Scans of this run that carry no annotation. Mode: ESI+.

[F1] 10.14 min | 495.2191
(108.079;52)
(226.950;100)
(355.251;56)
(362.925;95)
(399.285;76)
(413.270;70)
(413.307;64)
(415.272;54)
(475.337;48)
(492.547;77)

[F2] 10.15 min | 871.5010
(381.273;25)
(413.264;52)
(414.268;19)
(463.351;15)
(464.354;6)
(481.254;5)
(481.363;100)
(482.366;31)
(483.378;49)
(484.381;15)

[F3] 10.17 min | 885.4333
(226.950;5)
(362.923;7)
(413.263;31)
(414.271;14)
(430.910;3)
(495.298;100)
(496.301;36)
(497.301;6)
(497.356;6)
(498.901;4)

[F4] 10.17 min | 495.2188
(108.076;48)
(207.068;33)
(226.948;100)
(274.110;33)
(381.073;32)
(409.271;32)
(413.263;66)
(414.272;84)
(441.294;65)
(493.328;55)

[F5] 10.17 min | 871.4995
(301.140;4)
(381.273;4)
(413.264;100)
(414.268;27)
(463.351;5)
(481.252;8)
(481.362;52)
(482.365;16)
(483.378;38)
(484.383;9)

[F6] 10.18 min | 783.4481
(226.951;20)
(301.140;11)
(389.333;13)
(393.295;100)
(394.300;34)
(413.263;28)
(414.266;32)
(779.567;12)
(780.555;11)
(781.531;9)

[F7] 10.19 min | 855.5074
(301.136;3)
(413.263;10)
(414.269;3)
(463.353;19)
(464.356;7)
(465.369;100)
(466.372;39)
(466.534;10)
(467.377;7)
(467.535;4)

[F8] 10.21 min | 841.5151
(226.950;43)
(301.139;26)
(413.264;100)
(414.267;19)
(451.374;33)
(452.380;19)
(455.281;17)
(702.865;13)
(777.544;38)
(778.546;21)

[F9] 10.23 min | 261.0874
(119.918;60)
(147.116;66)
(179.183;55)
(189.059;74)
(191.075;71)
(231.164;80)
(245.225;100)
(246.219;68)
(259.075;57)
(259.231;77)

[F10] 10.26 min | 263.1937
(123.113;8)
(125.094;5)
(133.094;5)
(134.101;4)
(161.135;4)
(165.168;6)
(181.164;5)
(242.870;5)
(245.223;13)
(261.129;100)

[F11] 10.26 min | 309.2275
(135.114;22)
(139.109;18)
(161.133;18)
(163.146;23)
(165.160;16)
(189.158;15)
(245.224;100)
(246.230;20)
(263.234;84)
(264.239;22)

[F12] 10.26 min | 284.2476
(65.951;87)
(93.068;70)
(95.085;75)
(115.077;100)
(149.134;87)
(151.861;82)
(156.113;72)
(199.052;72)
(220.211;74)
(253.208;70)

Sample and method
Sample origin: Cyanobacteria
Acquired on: maXis
Study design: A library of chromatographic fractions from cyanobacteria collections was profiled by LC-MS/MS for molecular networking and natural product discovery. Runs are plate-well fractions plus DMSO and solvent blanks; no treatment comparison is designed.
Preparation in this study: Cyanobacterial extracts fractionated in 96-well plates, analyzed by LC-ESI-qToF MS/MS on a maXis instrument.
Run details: method: LC-ESI-qToF MS/MS, maXis
Dataset: Cyanobacteria
MassIVE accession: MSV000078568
